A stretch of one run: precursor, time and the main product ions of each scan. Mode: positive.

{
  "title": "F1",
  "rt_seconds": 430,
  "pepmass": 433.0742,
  "Mz": [109.029, 136.953, 149.026, 149.130, 157.970, 166.988, 177.116, 212.113, 245.142, 267.156, 290.205, 311.254, 311.305, 317.717, 342.191, 360.204, 371.728, 389.199, 392.245, 395.868, 431.194, 431.259],
  "RelativeIntensity": [448, 571, 510, 448, 551, 459, 551, 438, 489, 571, 448, 662, 469, 479, 540, 510, 530, 448, 510, 489, 673, 999]
}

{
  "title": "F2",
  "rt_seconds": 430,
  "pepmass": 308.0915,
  "Mz": [45.909, 133.100, 133.983, 139.981, 149.015, 154.127, 173.122, 176.150, 182.122, 210.115, 252.168, 253.185, 271.197, 272.206, 272.272, 277.124, 279.192, 289.273, 290.277, 291.193, 305.172, 305.318],
  "RelativeIntensity": [257, 229, 274, 301, 234, 279, 999, 218, 474, 279, 246, 480, 341, 257, 234, 329, 229, 436, 251, 279, 262, 240]
}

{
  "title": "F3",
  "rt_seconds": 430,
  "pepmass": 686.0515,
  "Mz": [136.083, 164.117, 190.079, 239.177, 248.168, 264.276, 291.917, 311.256, 386.050, 388.210, 389.212, 394.287, 397.152, 401.261, 447.923, 529.048, 549.330, 642.429, 683.278, 683.439, 683.628, 684.425],
  "RelativeIntensity": [588, 441, 500, 646, 490, 568, 421, 764, 441, 715, 822, 519, 451, 460, 460, 548, 519, 451, 460, 999, 470, 597]
}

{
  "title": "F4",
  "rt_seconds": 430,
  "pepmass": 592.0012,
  "Mz": [112.996, 151.117, 164.118, 173.118, 210.143, 215.147, 220.141, 236.088, 271.159, 283.153, 296.208, 301.145, 301.208, 305.917, 308.247, 308.752, 344.175, 387.298, 448.749, 468.317, 510.374, 547.298],
  "RelativeIntensity": [214, 271, 233, 219, 304, 262, 266, 252, 228, 257, 262, 423, 238, 228, 999, 785, 219, 228, 247, 214, 224, 252]
}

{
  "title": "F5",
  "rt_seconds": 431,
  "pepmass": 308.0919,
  "Mz": [71.098, 97.903, 111.983, 131.001, 141.163, 149.016, 149.130, 164.112, 173.119, 175.132, 182.127, 182.184, 224.089, 225.115, 230.244, 253.182, 265.189, 271.194, 279.198, 289.274, 300.983, 306.165],
  "RelativeIntensity": [280, 381, 259, 948, 359, 259, 388, 338, 884, 331, 352, 352, 366, 395, 295, 525, 295, 869, 295, 999, 338, 589]
}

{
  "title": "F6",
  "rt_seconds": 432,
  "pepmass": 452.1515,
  "Mz": [131.001, 149.030, 164.115, 172.110, 173.119, 174.122, 182.127, 185.020, 191.136, 210.134, 254.185, 295.809, 300.259, 307.176, 308.247, 308.749, 309.250, 309.752, 310.160, 327.220, 396.192, 403.219],
  "RelativeIntensity": [44, 44, 131, 39, 180, 34, 108, 39, 38, 56, 42, 37, 45, 50, 999, 399, 219, 40, 41, 62, 39, 39]
}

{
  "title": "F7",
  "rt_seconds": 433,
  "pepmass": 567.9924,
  "Mz": [162.137, 190.098, 202.044, 227.045, 278.214, 279.907, 289.169, 294.954, 296.299, 311.247, 334.266, 373.172, 423.718, 424.220, 427.200, 448.199, 450.198, 480.223, 480.283, 518.408, 538.293, 540.289],
  "RelativeIntensity": [413, 577, 482, 439, 448, 457, 448, 422, 465, 999, 422, 697, 887, 637, 422, 663, 448, 637, 439, 448, 767, 500]
}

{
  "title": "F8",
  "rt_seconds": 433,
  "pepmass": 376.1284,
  "Mz": [107.086, 165.023, 203.063, 203.202, 220.939, 251.180, 251.956, 253.185, 289.213, 307.105, 308.271, 309.202, 311.255, 312.254, 316.240, 327.231, 328.227, 334.241, 347.208, 371.801, 373.330, 374.130],
  "RelativeIntensity": [122, 135, 125, 127, 193, 133, 170, 164, 117, 148, 156, 199, 999, 125, 148, 164, 148, 117, 143, 148, 119, 125]
}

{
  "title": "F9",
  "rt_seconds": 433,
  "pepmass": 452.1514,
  "Mz": [131.007, 135.019, 164.114, 165.087, 173.119, 182.124, 183.128, 201.138, 243.127, 261.259, 272.199, 307.223, 307.722, 308.248, 308.750, 309.251, 309.712, 327.216, 345.228, 373.218, 416.697, 433.341],
  "RelativeIntensity": [51, 52, 109, 50, 67, 101, 50, 63, 49, 58, 64, 57, 50, 999, 414, 147, 51, 52, 99, 80, 51, 58]
}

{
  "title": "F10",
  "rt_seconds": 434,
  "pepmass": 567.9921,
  "Mz": [121.095, 134.101, 142.937, 167.085, 175.119, 226.956, 282.159, 285.061, 294.943, 353.213, 362.925, 373.180, 375.182, 391.748, 423.718, 424.718, 448.201, 480.220, 510.391, 525.273, 539.287, 565.180],
  "RelativeIntensity": [264, 275, 254, 264, 264, 898, 296, 280, 423, 270, 275, 285, 301, 301, 999, 772, 481, 814, 264, 275, 333, 354]
}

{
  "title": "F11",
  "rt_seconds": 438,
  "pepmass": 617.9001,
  "Mz": [171.076, 175.957, 223.131, 243.106, 279.172, 300.106, 319.226, 372.255, 403.212, 404.214, 443.250, 444.251, 445.261, 470.282, 489.157, 502.262, 504.278, 506.266, 507.264, 508.267, 509.256, 614.331],
  "RelativeIntensity": [265, 317, 400, 256, 256, 295, 239, 582, 486, 282, 261, 356, 274, 235, 230, 339, 400, 999, 430, 421, 239, 265]
}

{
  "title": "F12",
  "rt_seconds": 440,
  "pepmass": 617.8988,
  "Mz": [231.069, 271.173, 300.102, 372.254, 374.208, 402.205, 403.215, 412.223, 443.245, 444.249, 471.305, 473.306, 489.258, 502.255, 503.265, 504.273, 505.278, 506.264, 507.271, 508.258, 557.068, 615.301],
  "RelativeIntensity": [203, 177, 527, 504, 197, 457, 619, 389, 333, 271, 183, 253, 212, 339, 212, 660, 180, 999, 356, 351, 192, 192]
}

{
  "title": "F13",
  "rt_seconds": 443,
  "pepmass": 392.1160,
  "Mz": [91.054, 150.089, 154.087, 164.104, 201.047, 220.165, 221.175, 222.180, 236.159, 238.181, 250.179, 251.174, 251.197, 264.189, 278.209, 325.271, 353.726, 374.303, 375.303, 389.267, 389.723, 390.273],
  "RelativeIntensity": [107, 144, 132, 142, 120, 219, 999, 113, 231, 195, 527, 118, 111, 138, 111, 142, 118, 594, 227, 634, 109, 282]
}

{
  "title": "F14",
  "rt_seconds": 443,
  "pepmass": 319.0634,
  "Mz": [104.062, 105.068, 139.045, 150.983, 165.113, 176.988, 231.178, 263.161, 291.183, 317.111, 317.210],
  "RelativeIntensity": [981, 749, 838, 713, 713, 731, 999, 713, 856, 838, 945]
}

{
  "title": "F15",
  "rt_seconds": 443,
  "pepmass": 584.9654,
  "Mz": [94.865, 143.087, 163.095, 176.055, 217.140, 236.164, 290.925, 305.183, 327.212, 355.228, 366.180, 366.281, 441.292, 465.269, 467.269, 468.288, 473.309, 474.327, 487.272, 505.284, 553.185, 566.057],
  "RelativeIntensity": [299, 251, 267, 262, 337, 315, 235, 267, 337, 256, 384, 240, 256, 256, 999, 246, 817, 358, 310, 433, 283, 251]
}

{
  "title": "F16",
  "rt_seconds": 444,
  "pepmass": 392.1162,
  "Mz": [122.058, 136.073, 137.082, 149.023, 150.090, 177.131, 178.121, 220.168, 221.177, 222.179, 236.163, 238.177, 250.180, 262.179, 264.198, 325.274, 326.274, 354.797, 374.303, 375.305, 389.262, 390.264],
  "RelativeIntensity": [151, 91, 182, 126, 180, 119, 237, 274, 999, 182, 233, 212, 466, 94, 217, 134, 126, 94, 406, 207, 167, 119]
}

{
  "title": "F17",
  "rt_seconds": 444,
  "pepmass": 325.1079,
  "Mz": [141.073, 184.069, 263.942, 266.185, 268.273, 280.257, 304.148, 307.271, 321.232, 321.939, 323.147, 323.219, 323.256],
  "RelativeIntensity": [493, 586, 466, 479, 613, 600, 466, 399, 479, 546, 493, 600, 999]
}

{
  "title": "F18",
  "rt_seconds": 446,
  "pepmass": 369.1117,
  "Mz": [95.051, 122.102, 141.070, 149.069, 167.107, 172.090, 187.056, 195.119, 227.116, 270.314, 283.172, 297.200, 299.937, 302.200, 310.342, 323.221, 324.260, 331.130, 353.047, 367.122, 367.156, 367.221],
  "RelativeIntensity": [752, 532, 610, 610, 610, 519, 597, 688, 675, 571, 519, 558, 856, 999, 558, 506, 714, 519, 714, 597, 597, 532]
}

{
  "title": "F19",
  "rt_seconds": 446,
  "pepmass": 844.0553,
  "Mz": [146.121, 165.039, 195.083, 195.119, 232.890, 263.150, 288.164, 309.242, 373.218, 438.244, 444.852, 469.005, 494.213, 511.115, 545.399, 551.336, 553.609, 599.808, 698.220, 722.368, 724.387, 725.330],
  "RelativeIntensity": [917, 561, 698, 561, 616, 657, 726, 602, 589, 726, 589, 616, 698, 726, 575, 657, 589, 726, 657, 999, 575, 575]
}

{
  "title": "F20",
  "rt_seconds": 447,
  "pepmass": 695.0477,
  "Mz": [179.048, 232.031, 250.177, 262.177, 264.197, 265.115, 292.188, 293.188, 327.251, 388.245, 389.248, 392.311, 393.318, 396.286, 397.292, 449.240, 453.264, 569.259, 570.259, 638.390, 693.407, 693.460],
  "RelativeIntensity": [287, 186, 236, 709, 250, 253, 665, 273, 226, 412, 277, 999, 466, 250, 243, 236, 206, 270, 253, 311, 493, 236]
}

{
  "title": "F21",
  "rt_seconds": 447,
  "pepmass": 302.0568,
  "Mz": [111.125, 132.089, 133.084, 145.101, 189.018, 190.051, 190.081, 215.103, 228.116, 239.940, 249.133, 258.160, 268.139, 283.169, 288.086],
  "RelativeIntensity": [553, 553, 412, 494, 423, 529, 364, 999, 529, 494, 564, 494, 412, 588, 494]
}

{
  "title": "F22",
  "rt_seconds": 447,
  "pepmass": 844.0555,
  "Mz": [265.964, 303.938, 354.207, 365.906, 368.171, 384.224, 388.246, 431.909, 442.224, 452.213, 453.231, 507.279, 583.306, 626.919, 686.682, 711.248, 722.374, 730.753, 787.434, 832.850, 841.459, 842.516],
  "RelativeIntensity": [527, 628, 460, 471, 460, 494, 505, 471, 460, 808, 482, 482, 999, 460, 640, 550, 853, 505, 482, 516, 471, 527]
}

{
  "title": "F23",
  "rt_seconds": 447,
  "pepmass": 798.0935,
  "Mz": [158.963, 217.115, 278.177, 315.227, 325.270, 374.222, 374.260, 388.250, 390.201, 392.310, 404.208, 423.230, 427.219, 428.244, 434.281, 447.913, 449.312, 466.895, 675.355, 795.469, 796.329, 796.540],
  "RelativeIntensity": [610, 545, 779, 545, 999, 584, 571, 545, 584, 545, 571, 584, 558, 545, 584, 610, 558, 584, 856, 791, 636, 584]
}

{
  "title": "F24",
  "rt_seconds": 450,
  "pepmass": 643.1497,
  "Mz": [270.118, 283.099, 288.289, 331.188, 334.154, 338.278, 402.184, 402.847, 456.386, 472.071, 500.245, 544.331, 574.411, 575.308, 582.255, 591.275, 603.401, 612.459, 625.302, 639.397, 640.404, 641.414],
  "RelativeIntensity": [409, 362, 362, 378, 346, 590, 354, 370, 417, 449, 441, 354, 338, 362, 354, 378, 370, 386, 370, 535, 999, 590]
}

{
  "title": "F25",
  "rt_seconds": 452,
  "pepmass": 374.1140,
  "Mz": [135.001, 144.048, 146.982, 172.046, 253.000, 255.036, 255.205, 293.118, 294.206, 295.299, 329.239, 336.147, 344.075, 351.789, 356.330, 371.214, 371.256, 372.181],
  "RelativeIntensity": [660, 660, 660, 802, 624, 927, 785, 624, 839, 839, 696, 999, 839, 767, 678, 642, 731, 892]
}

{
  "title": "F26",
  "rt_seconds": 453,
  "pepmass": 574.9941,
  "Mz": [135.043, 138.089, 166.089, 188.073, 220.094, 248.091, 249.096, 263.176, 292.229, 301.120, 334.212, 340.209, 404.277, 405.288, 426.254, 473.322, 506.218, 539.307, 556.179, 572.253, 573.244, 573.309],
  "RelativeIntensity": [360, 315, 364, 357, 323, 999, 312, 207, 199, 308, 248, 191, 717, 282, 218, 233, 214, 582, 233, 533, 421, 221]
}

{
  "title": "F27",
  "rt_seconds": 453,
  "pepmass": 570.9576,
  "Mz": [134.101, 135.045, 138.092, 166.086, 179.115, 186.125, 204.060, 214.045, 221.137, 248.091, 292.226, 311.287, 313.228, 314.183, 315.193, 338.289, 404.279, 421.281, 449.178, 477.322, 539.300, 569.314],
  "RelativeIntensity": [567, 414, 414, 801, 513, 495, 405, 450, 450, 549, 405, 414, 459, 414, 414, 459, 621, 414, 450, 423, 567, 999]
}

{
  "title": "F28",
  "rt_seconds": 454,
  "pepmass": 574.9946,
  "Mz": [74.916, 107.049, 135.043, 138.095, 166.090, 175.037, 188.073, 193.011, 198.105, 198.184, 233.182, 248.091, 253.235, 284.873, 381.162, 404.282, 508.318, 539.297, 571.242, 572.252, 573.247, 573.378],
  "RelativeIntensity": [242, 251, 381, 457, 551, 255, 690, 219, 246, 255, 260, 999, 224, 229, 224, 874, 336, 358, 300, 780, 435, 260]
}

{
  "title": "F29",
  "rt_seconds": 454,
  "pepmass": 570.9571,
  "Mz": [111.119, 174.117, 175.079, 230.159, 248.099, 248.202, 249.134, 253.146, 267.166, 273.175, 285.183, 289.186, 405.296, 426.259, 467.271, 474.310, 484.226, 492.208, 507.298, 508.300, 569.248, 569.311],
  "RelativeIntensity": [315, 349, 363, 602, 383, 349, 322, 349, 349, 369, 472, 328, 322, 369, 335, 315, 356, 356, 999, 349, 322, 622]
}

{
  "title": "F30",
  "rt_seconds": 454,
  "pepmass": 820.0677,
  "Mz": [226.949, 273.185, 294.189, 311.238, 374.303, 376.239, 430.279, 442.895, 448.668, 456.216, 471.121, 472.141, 592.820, 611.377, 626.772, 693.355, 707.397, 718.471, 745.471, 749.412, 816.503, 818.450],
  "RelativeIntensity": [271, 282, 226, 254, 999, 231, 277, 231, 305, 260, 260, 288, 260, 231, 237, 248, 277, 237, 254, 231, 762, 282]
}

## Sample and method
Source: Cyanobacteria
MS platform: maXis
Preparation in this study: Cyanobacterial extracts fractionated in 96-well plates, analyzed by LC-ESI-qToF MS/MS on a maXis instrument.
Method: LC-ESI-qToF MS/MS, maXis
Dataset: Cyanobacteria
